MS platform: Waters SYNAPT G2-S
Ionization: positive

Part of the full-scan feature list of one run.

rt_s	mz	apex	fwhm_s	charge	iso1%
673	733.4634	1.8e3	46	-	-
673	773.4782	1.6e3	17	-	-
676	734.4592	2.1e3	34	-	-
676	768.3062	2.0e3	25	-	-
676	731.2680	1.6e3	17	-	-
676	761.9893	1.5e3	37	-	-
681	728.4678	2.2e3	42	-	-
681	726.6535	1.9e3	34	-	-
681	721.2745	1.8e3	34	-	-
681	692.4502	1.8e3	57	-	-
681	779.4981	1.8e3	66	-	-
681	742.8801	1.7e3	25	-	-
681	743.9787	1.5e3	34	-	-
681	785.4849	1.3e3	32	-	-
685	678.4331	2.1e3	32	-	-
685	756.3004	2.1e3	53	-	-
685	842.5317	1.8e3	24	-	-
685	713.4649	1.8e3	32	-	-
685	752.4871	1.8e3	41	-	-
685	683.4400	1.5e3	37	-	-
685	279.0925	1.5e3	102	-	-
685	771.3061	1.5e3	37	-	-
685	730.2907	1.4e3	49	-	-
685	845.5514	1.3e3	37	-	-
689	780.5012	2.2e3	17	2	64
689	791.5072	2.1e3	29	-	-
689	703.4509	2.1e3	41	-	-
689	815.5273	1.8e3	29	-	-
689	788.5214	1.8e3	25	-	-
689	792.3103	1.7e3	20	-	-
689	712.4467	1.3e3	49	-	-
689	785.4968	1.1e3	41	-	-
693	772.4955	1.9e3	44	-	-
693	704.4522	1.8e3	49	-	-
693	776.5023	1.8e3	33	-	-
693	702.4575	1.6e3	29	-	-
693	842.5467	1.6e3	20	1	74
693	722.4509	1.6e3	53	-	-
693	805.5060	1.3e3	36	-	-
693	382.3144	1.3e3	77	-	-
697	743.4853	2.0e3	54	-	-
697	813.5397	1.7e3	66	-	-
697	775.2929	1.7e3	52	-	-
697	725.2700	1.7e3	29	-	-
697	754.6782	1.6e3	24	-	-
697	700.4525	1.5e3	45	-	-
701	712.4588	1.7e3	52	-	-
701	827.5407	1.6e3	44	-	-
701	749.6640	1.5e3	20	-	-
701	746.5665	1.3e3	64	-	-
713	786.5253	1.4e3	20	-	-
713	706.4673	1.1e3	32	-	-
713	815.5126	1.0e3	40	-	-
718	773.5840	1.9e3	50	-	-
718	767.5087	1.8e3	42	-	-
718	794.5656	1.8e3	33	-	-
718	820.5316	1.6e3	25	-	-
718	813.5153	1.5e3	33	-	-
718	766.5030	1.2e3	29	-	-
718	803.4970	1.2e3	40	-	-
718	726.4548	1.1e3	42	-	-
718	800.6166	1.1e3	54	-	-
718	787.5221	1.1e3	29	-	-
722	836.6103	1.9e3	40	-	-
722	743.4737	1.4e3	20	-	-
722	742.4740	1.4e3	33	-	-
722	693.4382	1.2e3	24	-	-
722	317.1203	1.2e3	60	-	-
722	732.4578	1.2e3	40	-	-
722	817.5365	1.0e3	33	-	-
722	123.0916	9.9e2	85	-	-
722	778.5182	9.5e2	33	-	-
722	741.4835	9.1e2	37	-	-
722	837.5256	8.8e2	25	-	-
725	827.5288	1.7e3	49	-	-
725	817.5151	1.3e3	20	-	-
725	764.5006	1.1e3	24	-	-
725	727.8648	1.0e3	32	-	-
725	753.1489	9.3e2	25	-	-
725	840.5269	8.7e2	37	-	-
725	795.1157	7.3e2	33	-	-
730	217.1044	1.9e3	106	-	-
730	710.4522	1.6e3	24	-	-
730	125.0823	1.3e3	73	-	-
730	776.4870	1.1e3	21	-	-
730	775.5074	1.0e3	37	-	-
730	737.4772	1.0e3	20	-	-
730	744.2988	9.0e2	32	-	-
733	815.5384	1.4e3	49	-	-
733	765.4889	1.4e3	60	1	66
733	755.9824	1.3e3	21	-	-
733	711.5421	1.0e3	49	-	-
733	838.5392	8.0e2	52	-	-
733	731.4882	6.6e2	20	-	-
733	752.5104	6.4e2	33	-	-
738	735.4752	1.6e3	17	-	-
738	802.5474	8.8e2	17	-	-
738	158.0959	7.4e2	57	-	-
738	138.1025	7.4e2	62	-	-
742	794.5532	6.7e2	17	-	-
747	173.0780	1.1e3	77	-	-
747	413.2642	1.0e3	24	-	-
747	369.3501	9.6e2	41	-	-
747	261.1089	8.5e2	32	-	-
747	801.5201	6.8e2	37	-	-
750	174.1277	6.6e2	45	-	-
750	801.5508	5.8e2	35	-	-
754	772.5704	1.1e3	17	-	-
754	813.6231	1.0e3	33	-	-
754	125.1074	1.0e3	52	-	-
754	737.4863	6.3e2	28	-	-
758	840.5488	8.6e2	32	-	-
758	111.0918	8.0e2	53	-	-
758	793.5187	7.2e2	40	-	-
758	187.1262	6.9e2	48	-	-
758	842.5343	6.0e2	37	-	-
762	694.6080	2.0e3	28	1	69
762	791.5259	1.1e3	40	-	-
762	735.5852	1.1e3	32	-	-
762	793.5485	8.7e2	35	-	-
762	834.5236	8.3e2	44	-	-
762	797.0812	8.0e2	24	-	-
762	807.0506	7.4e2	24	-	-
762	815.5272	7.2e2	28	-	-
762	809.0718	5.1e2	28	-	-
762	804.0532	4.9e2	24	-	-
767	818.5504	1.4e3	40	-	-
767	787.6577	8.1e2	33	-	-
767	764.5885	5.7e2	32	-	-
767	829.0303	5.3e2	37	-	-
770	835.5916	1.2e3	28	-	-
775	810.5345	1.4e3	37	1	43
775	816.5405	1.2e3	20	-	-
775	788.5079	1.0e3	60	-	-
775	136.1126	4.2e2	32	-	-
778	766.4958	8.5e2	15	-	-
782	795.4968	1.3e3	57	-	-
782	819.5626	1.1e3	28	-	-
790	831.5517	1.9e3	33	-	-
799	217.1044	1.8e3	29	-	-
799	718.5604	1.4e3	34	1	58
799	717.5386	1.2e3	24	-	-
804	788.6763	1.6e3	38	-	-
816	127.9789	1.4e3	28	-	-
816	125.9641	1.3e3	22	-	-
820	184.8848	1.3e3	25	-	-
820	100.9321	9.8e2	37	-	-
820	160.9488	5.2e2	28	-	-
820	199.1799	3.4e2	45	-	-
824	156.8901	1.2e3	25	-	-
824	229.8591	6.6e2	17	-	-
824	173.0776	4.9e2	24	-	-
824	104.0086	3.8e2	33	-	-
824	225.9123	3.0e2	28	-	-
828	185.8843	1.1e3	25	-	-
828	252.8268	7.8e2	15	-	-
828	179.0637	6.4e2	48	-	-
828	145.9294	6.1e2	56	-	-
828	270.8840	4.1e2	23	-	-
833	258.8854	2.1e3	37	1	18
833	217.8590	1.7e3	52	-	-
833	131.9505	1.6e3	69	-	-
833	408.7904	5.8e2	23	-	-
833	323.8312	4.9e2	32	-	-
833	140.9952	4.5e2	25	-	-
833	276.8957	4.0e2	28	-	-
833	216.9332	4.0e2	23	-	-
833	111.4608	2.1e2	32	-	-
836	218.8666	1.4e3	48	-	-
836	408.7828	1.1e3	36	-	-
836	210.4085	9.0e2	16	-	-
836	149.9572	7.6e2	20	-	-
836	196.4104	7.3e2	36	-	-
836	240.8938	5.3e2	20	-	-
836	284.3216	3.8e2	36	-	-
836	259.8862	3.2e2	33	-	-
836	229.8856	3.1e2	33	-	-
836	160.9647	3.1e2	15	-	-
836	318.7922	3.1e2	25	-	-
836	159.9641	3.0e2	61	-	-
836	170.8664	2.7e2	28	-	-
836	277.8852	2.4e2	43	-	-
836	195.3922	2.4e2	32	-	-
836	183.9321	2.1e2	48	-	-
840	135.9920	1.3e3	56	-	-
840	173.8692	9.5e2	40	-	-
840	260.8610	7.1e2	61	-	-
840	151.9437	6.8e2	15	-	-
840	128.9705	5.3e2	25	-	-
840	280.8651	5.1e2	20	-	-
840	409.7601	4.8e2	40	-	-
840	174.8772	4.2e2	40	-	-
840	262.3547	4.1e2	28	-	-
840	329.8077	3.9e2	23	-	-
840	186.9569	3.7e2	31	-	-
840	336.8044	3.6e2	36	-	-
840	234.3795	3.4e2	40	-	-
840	232.8658	3.3e2	40	-	-
840	264.3409	2.5e2	40	-	-
840	127.4561	2.4e2	28	-	-
844	275.8881	2.2e3	53	-	-
844	191.9318	1.3e3	32	-	-
844	185.8943	5.9e2	28	-	-
844	239.3541	5.4e2	20	-	-
844	187.4047	5.4e2	20	-	-
844	225.8570	5.3e2	28	-	-
844	216.9310	5.1e2	25	-	-
844	325.8728	3.4e2	15	-	-
844	223.8710	3.2e2	44	-	-
844	189.8648	3.1e2	40	-	-
844	293.8559	3.0e2	35	-	-
844	249.3980	2.6e2	31	-	-
844	252.8712	2.3e2	33	-	-
848	453.7813	8.6e2	40	-	-
848	278.3419	6.5e2	32	2	44
848	189.9461	5.8e2	43	-	-
848	171.4197	4.9e2	32	-	-
848	110.9604	4.9e2	56	-	-
848	131.9682	4.7e2	53	-	-
848	392.8157	4.6e2	61	-	-
848	214.8955	3.0e2	36	-	-
848	193.9363	2.9e2	48	-	-
848	219.4128	2.7e2	28	-	-
848	261.8565	2.6e2	41	-	-
848	322.8889	2.6e2	25	-	-
848	239.3921	2.5e2	28	-	-
848	192.9191	2.2e2	51	-	-
848	221.9109	2.1e2	23	-	-
853	159.9599	7.9e2	25	-	-
853	392.8107	5.1e2	43	-	-
853	256.8806	4.1e2	33	-	-
853	219.9359	3.6e2	44	-	-
853	204.3961	2.5e2	32	-	-
853	107.9504	2.0e2	36	-	-
856	209.9425	1.2e3	44	-	-
856	295.8359	8.6e2	73	-	-
856	240.3905	6.8e2	36	-	-
856	219.9320	6.4e2	40	-	-
856	248.3577	4.8e2	32	-	-
856	280.8687	4.6e2	33	-	-
856	325.8661	3.9e2	28	-	-
856	324.8303	3.5e2	15	-	-
856	201.4027	3.4e2	25	-	-
856	402.8107	2.6e2	25	-	-
856	307.9402	2.2e2	36	-	-
861	260.8652	3.4e2	48	-	-
861	311.9323	2.8e2	31	-	-
861	386.8368	2.6e2	25	-	-
861	335.8580	2.5e2	40	-	-
861	179.9384	2.4e2	53	-	-
861	170.9282	2.1e2	40	-	-
861	132.9531	1.9e2	28	-	-
864	251.9065	8.2e2	20	-	-
864	331.8828	3.1e2	48	-	-
864	404.7790	2.8e2	28	-	-
864	413.7568	2.7e2	28	-	-
864	252.8936	2.3e2	28	-	-
868	199.9421	3.5e2	44	-	-
868	157.8974	3.1e2	36	-	-
868	292.8582	2.4e2	43	-	-
868	317.8561	2.2e2	31	-	-
872	357.8393	4.7e2	28	-	-
872	270.9170	3.2e2	41	-	-
876	197.9156	7.1e2	76	-	-
881	171.1469	5.4e2	36	-	-
881	216.9349	4.1e2	20	-	-
